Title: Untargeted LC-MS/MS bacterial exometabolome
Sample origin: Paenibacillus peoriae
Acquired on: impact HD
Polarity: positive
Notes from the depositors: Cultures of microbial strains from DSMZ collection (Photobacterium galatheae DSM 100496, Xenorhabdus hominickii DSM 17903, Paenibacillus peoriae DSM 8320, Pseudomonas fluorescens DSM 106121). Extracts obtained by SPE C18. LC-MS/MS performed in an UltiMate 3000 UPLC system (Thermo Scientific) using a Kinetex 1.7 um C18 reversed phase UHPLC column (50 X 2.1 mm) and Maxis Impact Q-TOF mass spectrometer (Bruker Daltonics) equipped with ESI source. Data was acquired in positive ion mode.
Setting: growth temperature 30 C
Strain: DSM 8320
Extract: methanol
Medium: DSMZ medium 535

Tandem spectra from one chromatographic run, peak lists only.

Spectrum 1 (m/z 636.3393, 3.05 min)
521.2719 3
493.2762 3
489.2653 3
377.1785 10
376.1754 43
358.1999 9
280.1185 4
279.1150 22
262.1420 3
262.1057 13
261.1389 13
261.1027 76
234.1443 2
234.1079 15
233.1416 14
233.1048 100
211.1177 3
136.0381 8
120.0401 14
116.0291 11
86.0483 3
70.0128 7

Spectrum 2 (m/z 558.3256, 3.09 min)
362.1866 3
361.1830 24
360.1795 100
264.1220 17
263.1185 95
229.1307 5
199.1164 5
195.0844 4
171.1172 7
167.0856 2
126.0152 5
70.0129 8

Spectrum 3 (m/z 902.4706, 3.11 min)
902.4709 35
675.3420 5
674.3415 15
560.2701 5
528.2823 23
527.2794 95
463.2128 12
447.1809 5
442.2490 4
441.2462 24
440.2433 100
435.2166 14
430.2219 7
423.2166 5
404.1547 4
351.1247 5
350.1221 26
343.1839 6
332.1094 6
323.1564 5
309.1357 4
245.1059 4
231.0926 6
230.1341 8
229.1308 70
212.0771 32
184.0787 4
120.0403 6

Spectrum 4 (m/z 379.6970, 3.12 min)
344.1690 26
326.1575 10
316.1495 8
268.1458 31
251.1293 5
247.1075 5
246.1096 10
245.1061 56
244.1061 7
229.0943 24
227.0788 39
218.1113 15
217.1080 100
199.0801 31
197.1002 9
194.0965 5
183.0832 15
171.0811 23
169.1018 12
169.0651 15
143.0818 26
141.0657 11
120.0402 24
118.0453 21
102.0108 12
83.9957 9
72.0289 24
70.0129 41

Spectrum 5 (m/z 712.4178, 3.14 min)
712.4183 100
696.3927 1
695.3918 2
670.3950 1
600.3333 2
599.3301 5
530.2944 1
527.2814 1
484.2620 1
467.2350 2
456.2649 1
440.2413 2
439.2379 7
397.2133 1
321.1592 1
320.1568 3
292.1592 1
245.1061 1
230.1337 1
229.1310 9
223.0945 3
217.1088 1
215.1136 1
183.0942 3
181.0670 1
155.0475 1
141.0657 2
70.0130 1

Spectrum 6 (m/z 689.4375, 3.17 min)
689.4380 40
686.4008 3
552.3741 4
462.2841 5
461.2812 19
440.2878 7
439.2845 27
433.2842 4
342.2250 4
324.2135 2
252.1319 7
251.1289 49
230.1341 13
229.1309 100
224.1336 5
223.1307 40
211.1181 10
183.1194 9
178.1034 4
138.0288 3
110.0286 14
70.0128 2

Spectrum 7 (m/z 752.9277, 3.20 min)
690.4411 8
689.4373 27
654.3655 14
653.3641 32
639.3534 8
638.3513 21
636.3428 9
635.3526 11
620.3406 6
588.3032 7
550.2871 9
540.2745 8
537.2991 7
454.2411 8
453.2393 26
439.2847 8
437.1955 13
425.2422 8
385.2339 6
344.1688 16
340.1477 24
316.1712 13
251.1287 7
230.0887 7
229.1306 23
226.0943 13
216.1172 11
215.1134 100

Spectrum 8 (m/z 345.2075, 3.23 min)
330.1785 7
319.1971 3
252.1320 11
251.1289 82
234.1011 5
233.1160 2
230.1339 5
229.1309 38
224.1336 12
223.1308 100
214.1037 7
211.1182 4
206.1021 6
197.0748 2
183.1187 10
179.1066 3
178.1030 29
169.0761 3
166.0285 4
138.0291 8
116.0292 6
111.0319 6
110.0288 91
86.0483 8
70.0129 27

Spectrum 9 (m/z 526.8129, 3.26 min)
526.8145 3
524.3329 2
523.3317 4
442.2588 4
441.7567 8
425.2040 2
410.2413 3
398.7361 4
393.2188 2
376.2074 4
342.1898 4
327.6753 2
314.1788 3
313.6765 6
302.1338 2
240.1368 3
230.1335 13
229.1309 100
197.1007 4
183.1193 5
171.0809 4
169.1015 6
155.0474 7
143.0818 3
127.0472 4
120.0404 2
86.0484 9
70.0129 11

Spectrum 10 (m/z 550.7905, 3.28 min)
399.1934 9
366.2096 6
365.2065 26
360.1797 5
338.2128 7
337.2096 34
326.1920 4
308.1801 3
263.1193 11
254.1290 4
252.1128 11
245.1062 11
240.1474 4
235.1206 17
231.0916 12
230.0897 100
229.1310 3
226.1310 6
217.1084 13
215.1136 18
213.0613 13
211.1187 4
183.1194 14
155.0473 13
136.0383 21
133.0226 5
86.0480 3
70.0128 11

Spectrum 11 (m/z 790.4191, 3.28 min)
790.4197 99
627.3516 7
562.2650 6
531.2964 5
530.2948 17
505.2407 6
408.1831 11
399.1936 3
390.1713 4
385.2240 3
384.2218 22
383.2185 100
365.2062 3
337.2093 4
287.1614 4
286.1580 24
262.1064 3
261.1029 21
252.1126 3
245.1064 8
233.1050 15
230.1341 6
229.1308 50
217.1083 6
155.0473 9
136.0383 7
120.0401 8
70.0129 4

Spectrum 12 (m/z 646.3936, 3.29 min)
646.3937 19
531.3262 8
439.2838 4
428.2071 2
341.1684 12
326.1929 9
324.2141 2
322.1810 11
321.1772 60
294.1829 10
293.1798 55
277.1176 2
275.1679 4
244.1063 6
234.0994 2
229.1310 6
212.1202 3
211.1181 20
208.0819 5
207.0974 3
183.1195 13
181.0858 11
180.0829 100
116.0288 3
70.0128 2

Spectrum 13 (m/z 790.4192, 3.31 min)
790.4196 92
627.3519 7
562.2645 6
531.2969 6
530.2946 16
505.2401 6
408.1835 10
399.1935 3
390.1712 4
384.2217 22
383.2182 100
365.2056 3
337.2100 4
326.1563 3
287.1617 4
286.1581 25
262.1057 3
261.1029 21
252.1138 3
245.1064 9
233.1052 15
230.1338 6
229.1308 53
217.1085 7
155.0473 10
136.0383 6
120.0404 7
70.0127 4

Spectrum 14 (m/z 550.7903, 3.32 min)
537.3011 3
439.2839 7
365.2062 9
342.2257 9
337.2094 12
326.1931 3
324.2134 17
308.1819 5
263.1189 4
254.1283 4
252.1127 4
245.1055 5
235.1208 6
231.0767 4
230.1338 11
230.0896 30
229.1307 100
226.1309 8
217.1080 5
215.1133 23
213.0607 4
212.1211 5
211.1180 48
183.1193 27
155.0473 5
136.0383 7
86.0485 8
70.0130 9

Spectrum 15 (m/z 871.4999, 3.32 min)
871.4995 26
660.3458 7
659.3420 19
590.3083 3
589.3057 19
588.3022 54
529.3188 3
528.3151 12
500.3199 7
491.2443 8
471.2187 5
381.2398 6
345.1715 18
344.1682 100
326.1562 4
316.1499 7
296.1432 4
288.1531 4
284.1784 8
245.1059 13
229.1302 5
227.0784 17
217.1080 13
213.1338 9
199.0796 4
185.1353 6
169.0651 5
120.0399 3

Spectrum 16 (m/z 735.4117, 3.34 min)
735.4120 7
620.3427 7
524.2543 10
523.2523 31
473.2703 10
429.2081 7
428.2062 26
408.1831 17
376.2120 11
361.1824 21
360.1797 87
263.1187 28
261.1031 21
246.1094 15
245.1061 100
244.1074 7
233.1058 10
229.1310 15
218.1119 11
217.1078 67
213.1340 30
213.0977 46
211.1183 7
185.1353 24
136.0384 33
120.0402 14
116.0294 16
70.0126 7

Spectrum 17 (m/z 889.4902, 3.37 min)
889.4897 30
791.4214 2
790.4183 4
661.3359 3
629.3565 3
628.3533 16
627.3507 43
530.2940 6
507.2560 4
479.2596 2
399.1926 6
385.2231 3
384.2211 22
383.2181 100
365.2059 2
360.1792 9
337.2088 2
286.1580 11
263.1185 9
245.1059 10
235.1203 4
230.1336 3
229.1306 23
217.1079 9
155.0472 3

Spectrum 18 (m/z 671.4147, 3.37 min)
475.2762 5
474.2735 32
473.2704 100
377.2150 5
376.2120 21
360.1794 7
342.1677 4
279.1515 8
245.1063 9
217.1080 7
199.1163 4
195.0846 3
171.1177 3
126.0155 3
120.0401 4
70.0129 2

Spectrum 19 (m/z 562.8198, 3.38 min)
555.3275 24
486.2662 19
473.2891 10
472.2864 34
456.2625 20
455.2591 72
427.2622 23
358.2002 17
345.1719 18
344.1685 100
343.1710 11
342.1678 49
326.1562 20
292.1488 21
247.1064 11
245.0985 33
229.0939 24
227.0785 66
217.1082 16
199.1165 40
199.0802 49
195.0846 11
172.1209 9
171.1175 79
120.0403 19
118.0454 17
72.0290 15
70.0127 21

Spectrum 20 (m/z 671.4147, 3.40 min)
475.2760 4
474.2737 29
473.2706 100
377.2154 5
376.2122 20
360.1798 7
342.1680 4
279.1516 7
245.1061 9
217.1080 7
199.1166 4
195.0847 3
171.1176 3
126.0156 3
120.0399 4
70.0127 2

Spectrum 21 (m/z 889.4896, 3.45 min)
889.4904 25
790.4196 4
661.3363 3
629.3558 3
628.3538 14
627.3511 38
530.2937 5
507.2565 3
479.2598 2
399.1928 6
385.2233 3
384.2215 22
383.2182 100
365.2061 2
360.1799 9
337.2093 2
286.1581 12
263.1187 10
245.1062 11
235.1207 4
230.1340 3
229.1307 25
217.1081 9
155.0474 3

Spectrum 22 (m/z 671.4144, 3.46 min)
475.2767 4
474.2738 29
473.2705 100
377.2155 5
376.2121 19
360.1796 7
342.1678 4
279.1516 7
245.1058 9
217.1078 7
199.1165 3
195.0846 3
171.1175 3
126.0152 3
120.0402 4
70.0130 2

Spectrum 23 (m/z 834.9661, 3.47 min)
834.9675 76
832.4658 15
832.4229 18
831.4151 16
730.3823 22
689.9044 13
689.4028 15
625.8812 13
625.3810 29
624.8796 38
617.2953 14
604.3156 25
528.2821 42
527.2792 100
473.2693 12
422.1662 21
421.1635 74
305.1149 13
293.1148 18
292.1121 96
275.0828 13
258.0878 13
244.1071 18
229.1310 88
197.1004 18
181.0672 30
169.1012 16
136.0384 51

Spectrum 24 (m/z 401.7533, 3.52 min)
377.1902 8
376.1867 38
365.2262 12
364.2227 56
346.2101 4
324.2133 3
280.1309 3
279.1269 11
262.1176 3
261.1135 13
252.1315 13
251.1288 100
235.1039 3
234.1001 24
233.1156 8
230.1344 10
229.1308 69
224.1346 3
223.1307 26
211.1180 7
183.1193 8
178.1031 6
166.0289 29
138.0289 6
116.0290 5
110.0285 22
86.0485 7
70.0128 22

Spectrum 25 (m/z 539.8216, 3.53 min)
539.8240 5
493.2838 4
483.2782 4
441.7552 4
425.7427 5
412.2454 4
411.7451 4
369.1969 3
365.2425 3
355.1986 7
338.2054 3
313.6764 4
303.6730 7
247.1258 3
230.1337 13
229.1307 100
198.1035 3
197.1007 22
183.1192 4
170.1040 3
169.1014 23
153.0685 4
141.1017 4
120.0405 3
116.0290 3
112.0697 5
86.0482 3
70.0127 13

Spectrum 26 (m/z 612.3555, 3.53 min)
584.3266 25
583.3227 66
555.3270 10
486.2666 10
472.2861 13
456.2620 8
455.2593 29
427.2614 10
358.2004 7
345.1712 18
344.1683 100
342.1682 25
326.1562 11
298.1955 18
247.1067 9
245.0987 15
229.0941 16
227.0785 49
217.1080 6
201.0953 7
200.1199 13
199.1166 99
199.0801 26
197.0999 9
171.1176 51
120.0400 9
72.0291 7
70.0128 9

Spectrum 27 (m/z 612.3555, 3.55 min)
584.3245 25
583.3235 67
555.3265 12
486.2668 10
472.2851 11
456.2620 9
455.2579 32
427.2620 10
345.1723 19
344.1685 97
342.1676 27
326.1560 11
298.1957 17
247.1066 10
245.1006 15
229.1301 10
229.0944 18
227.0784 49
217.1079 8
201.0962 7
200.1190 13
199.1165 100
199.0800 30
197.1007 9
171.1178 57
120.0395 9
72.0289 8
70.0127 11

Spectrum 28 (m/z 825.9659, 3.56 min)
726.4254 19
725.4231 52
708.4071 12
707.4123 20
627.3515 7
626.3513 18
608.3395 6
584.3254 13
583.3232 36
527.2788 11
496.3078 8
472.2367 6
455.2581 9
430.2212 6
397.2362 7
395.2548 11
360.1804 14
345.1711 17
344.1683 100
331.1468 17
296.1793 14
245.1028 6
230.0896 22
229.1313 11
229.0932 7
227.0784 24
199.0807 8
197.1003 6

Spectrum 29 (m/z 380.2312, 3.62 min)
322.1815 4
321.1772 23
294.1828 4
293.1801 21
275.1670 3
230.1347 2
229.1309 19
208.0810 2
183.1196 3
181.0858 12
180.0829 100
70.0127 9

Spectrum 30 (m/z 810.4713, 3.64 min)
638.3513 5
459.2547 4
362.1855 3
361.1828 22
360.1797 100
308.1802 2
264.1221 3
263.1186 20
245.0923 3
229.1291 2
228.1094 2
200.1122 4
195.0841 2

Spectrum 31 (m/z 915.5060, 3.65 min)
915.5062 10
887.4486 3
827.4354 3
628.3528 12
627.3513 32
583.3233 7
534.2780 4
533.2722 11
530.2935 4
505.2786 4
455.2584 3
399.1933 9
386.1965 13
385.2232 3
384.2212 21
383.2184 100
360.1794 4
344.1698 4
342.1651 3
337.2106 3
290.1403 6
289.1371 39
286.1586 9
261.1395 17
245.0958 14
230.1355 3
229.1305 25
217.1078 8

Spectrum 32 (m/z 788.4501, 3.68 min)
788.4517 100
786.4045 5
785.9006 4
785.5028 4
548.3801 4
544.2964 4
530.2773 4
474.2742 21
473.2702 20
440.2427 10
439.2840 4
431.2048 5
360.1802 4
352.2466 5
326.1933 6
316.1702 4
310.1965 10
244.1069 17
230.1335 7
229.1308 59
215.1130 29
211.1187 7
197.1007 10
188.1183 4
187.1150 34
183.1194 5
116.0297 8
86.0485 8

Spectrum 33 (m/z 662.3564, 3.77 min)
662.3578 2
547.2897 4
519.2928 2
515.2830 2
385.2217 3
384.2175 12
377.1805 11
376.1755 55
341.1687 3
288.1611 10
287.1574 61
280.1191 5
279.1153 24
262.1059 15
261.1030 85
260.1630 15
259.1598 91
244.1062 3
234.1085 15
233.1051 100
229.1306 2
146.0607 15
136.0377 7
116.0293 12
113.0736 2
112.0699 23
70.0130 7

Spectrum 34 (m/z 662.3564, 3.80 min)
547.2894 4
519.2961 3
385.2222 3
384.2180 12
377.1791 13
376.1755 52
342.1721 3
341.1681 11
340.1477 3
288.1614 14
287.1578 63
280.1188 4
279.1153 23
262.1068 13
261.1029 83
260.1629 14
259.1597 86
244.1069 12
234.1080 16
233.1051 100
229.1319 7
217.1083 3
146.0603 14
136.0384 11
120.0405 5
116.0293 11
112.0697 22
70.0128 11

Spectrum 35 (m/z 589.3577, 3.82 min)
589.3578 8
475.7816 3
475.2802 4
441.7549 4
410.2422 6
362.1859 6
361.1827 7
360.1789 3
353.2116 3
296.1793 12
263.1196 3
240.1566 5
239.1523 31
230.1343 9
229.1305 72
212.1579 15
211.1541 100
200.1122 9
197.1012 3
183.1556 8
183.1195 3
169.1015 3
155.0472 4
113.0733 5
112.0698 44
98.0510 12
86.0492 3
70.0130 9

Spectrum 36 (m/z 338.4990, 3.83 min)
313.1713 9
296.1437 5
274.1346 5
266.1416 18
249.1118 5
248.1279 8
245.1475 10
245.1065 8
244.1434 74
240.1066 11
226.1303 11
226.1040 11
217.1084 21
184.0782 9
175.0732 5
168.0819 7
155.0586 9
147.0773 37
139.0854 7
130.0472 19
129.0634 25
120.0401 14
111.0312 6
110.0284 100
104.0084 6
102.0106 7
84.0322 16
70.0127 26

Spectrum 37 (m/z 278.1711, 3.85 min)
278.1713 41
234.1133 16
233.1085 89
231.0919 5
219.0874 12
218.0834 68
217.0744 10
206.0774 7
205.0741 59
204.0660 31
203.0577 28
193.0709 13
192.0621 27
191.0564 100
190.0486 5
179.1239 12
179.0549 40
178.0469 27
156.0546 5
155.0511 43
141.0326 11
129.0309 25
118.0314 7
117.0285 65
115.0122 12
105.0260 57
91.0074 51
84.0320 6

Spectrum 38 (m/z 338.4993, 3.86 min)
313.1689 9
274.1350 8
266.1404 21
249.1147 6
248.1278 9
245.1462 11
245.1055 8
244.1430 86
240.1055 9
231.0983 5
226.1292 12
226.1046 11
217.1084 22
203.0898 6
184.0785 7
182.0802 6
168.0819 6
155.0587 12
147.0771 36
139.0871 5
130.0477 19
129.0635 29
120.0403 13
111.0324 8
110.0287 100
104.0088 6
84.0322 19
70.0130 25

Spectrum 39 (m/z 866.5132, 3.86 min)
834.4772 3
653.3613 3
639.3589 3
638.3508 7
584.3287 2
583.3251 5
572.3418 5
475.2753 6
474.2735 31
473.2700 100
455.2588 3
377.2133 3
376.2127 10
360.1805 5
344.1675 12
342.1690 6
308.1830 3
245.1033 3
229.1302 4
228.1096 3
227.0797 3
200.1113 3
197.1007 3

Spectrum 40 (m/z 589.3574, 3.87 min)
589.3574 5
475.2394 5
474.7415 8
362.1852 15
361.1831 19
360.1790 8
296.1784 11
265.1239 5
264.1228 6
263.1192 6
240.1583 5
239.1522 35
230.1341 10
229.1303 74
226.1351 6
225.1366 6
212.1575 17
211.1543 100
200.1119 15
197.1369 16
183.1552 8
155.0474 5
116.0293 7
112.0698 37
110.0291 5
98.0512 16
86.0482 7
70.0133 8

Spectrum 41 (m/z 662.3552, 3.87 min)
662.3543 4
547.2875 4
519.2919 3
385.2210 4
384.2182 13
377.1790 14
376.1756 55
341.1678 3
288.1607 12
287.1573 62
280.1183 3
279.1151 24
263.1117 2
262.1057 14
261.1028 82
260.1635 15
259.1596 85
244.1066 3
234.1081 15
233.1049 100
229.1301 2
146.0605 13
136.0381 6
116.0292 11
112.0698 22
70.0130 6

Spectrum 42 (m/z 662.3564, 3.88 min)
662.3599 3
547.2880 4
519.2935 3
515.2833 2
385.2209 3
384.2173 12
377.1789 13
376.1755 58
341.1689 5
288.1603 12
287.1575 65
280.1193 3
279.1157 23
263.1132 2
262.1063 14
261.1027 85
260.1629 16
259.1598 92
244.1069 6
234.1087 14
233.1050 100
229.1288 3
209.1381 2
146.0605 14
136.0383 7
116.0292 13
112.0696 23
70.0132 8

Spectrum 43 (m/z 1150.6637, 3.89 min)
1150.6621 30
928.5119 15
927.5095 45
926.5066 92
909.4845 5
827.4337 4
809.4876 5
808.4858 17
807.4816 38
680.4203 4
679.4213 8
585.3257 10
584.3259 32
583.3234 100
566.3296 4
555.3268 7
473.2378 4
472.2852 6
472.2342 13
456.2614 8
455.2589 30
454.2234 5
427.2625 4
344.1682 17
342.1682 13
322.1968 8
225.1353 13
197.1362 5

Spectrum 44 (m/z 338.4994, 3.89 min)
313.1715 10
274.1363 6
266.1406 19
249.1110 7
248.1292 7
245.1454 11
245.1072 8
244.1433 83
240.1061 9
231.1013 6
226.1314 13
226.1044 12
217.1081 20
203.0906 6
184.0788 9
175.0729 7
167.0854 6
155.0588 10
147.0769 37
139.0860 8
130.0471 19
129.0640 28
120.0404 14
111.0316 6
110.0283 100
104.0086 5
84.0321 17
70.0128 24

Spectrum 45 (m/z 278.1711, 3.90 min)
278.1718 34
234.1124 12
233.1086 74
219.0875 9
218.0839 62
217.0760 12
206.0781 6
205.0735 52
204.0652 31
203.0574 22
193.0719 14
192.0635 26
191.0566 100
180.0591 5
179.1223 15
179.0544 36
178.0471 24
155.0515 38
141.0331 12
129.0311 22
118.0316 6
117.0285 48
115.0123 11
105.0261 46
103.0101 5
98.9307 7
91.0073 40
84.0323 5

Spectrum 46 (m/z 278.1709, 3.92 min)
278.1725 40
234.1145 13
233.1096 88
218.0835 78
217.0753 11
206.0775 8
205.0739 55
204.0654 27
203.0587 23
194.9710 11
193.0712 14
192.0618 26
191.0566 100
179.1229 12
179.0545 40
178.0471 23
176.9578 8
155.0504 47
134.9579 7
129.0307 20
117.0288 66
116.9460 7
115.0114 7
110.0267 8
105.0256 59
98.9298 8
91.0072 48
84.0307 8

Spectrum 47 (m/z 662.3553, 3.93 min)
547.2910 4
385.2199 4
384.2162 10
377.1803 11
376.1757 56
341.1686 15
288.1604 10
287.1574 63
279.1150 24
278.1296 4
262.1057 14
261.1028 92
260.1626 18
259.1596 88
245.1091 4
244.1070 16
239.1516 4
234.1079 14
233.1048 100
229.1297 9
183.1212 4
147.0401 4
146.0607 14
136.0390 8
120.0400 6
116.0291 13
112.0698 17
70.0128 8

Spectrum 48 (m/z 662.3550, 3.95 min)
397.1558 10
384.2205 11
380.1613 10
377.1775 10
376.1752 52
342.1677 9
341.1659 41
296.1435 8
288.1609 12
287.1583 56
279.1162 17
269.0876 11
262.1046 12
261.1024 82
260.1631 17
259.1591 95
244.1055 39
239.1509 12
234.1081 18
233.1043 100
229.1300 26
146.0602 14
136.0377 12
120.0403 17
116.0283 19
112.0698 22
110.0281 9
70.0129 17

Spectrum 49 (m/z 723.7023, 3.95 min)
682.8544 20
682.3540 26
674.3499 19
673.8532 17
673.3444 25
623.8098 14
533.7632 17
528.2814 40
527.2801 100
526.2648 15
485.7350 15
485.2369 32
430.2217 23
428.2071 15
410.1957 18
395.2155 15
380.1590 24
377.2041 18
341.1709 17
323.1561 53
278.1315 24
269.0864 28
229.1297 44
226.0947 25
212.1122 27
205.0914 61
120.0398 27
70.0133 19

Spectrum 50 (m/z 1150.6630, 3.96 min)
1150.6638 20
1148.6183 7
1147.6187 5
1032.6204 6
928.5119 15
927.5055 48
926.5042 93
809.4812 7
808.4836 18
807.4832 26
679.4229 10
585.3236 11
584.3252 34
583.3209 100
555.3263 5
472.2322 14
456.2637 9
455.2576 28
454.2264 5
427.2683 6
360.1770 10
345.1689 11
344.1682 27
342.1654 10
322.1980 5
229.1326 8
227.0770 6
225.1352 11

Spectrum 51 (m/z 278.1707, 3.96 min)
278.1720 41
234.1125 16
233.1093 68
231.0928 8
219.0871 15
218.0826 76
217.0777 16
205.0746 61
204.0657 34
203.0574 28
194.9735 13
193.0702 11
192.0627 32
191.0569 100
179.1206 10
179.0553 38
178.0471 20
176.9581 9
155.0513 37
129.0307 36
117.0284 50
116.9450 12
115.0127 13
110.0273 13
105.0267 54
98.9300 28
91.0071 51
84.0335 7
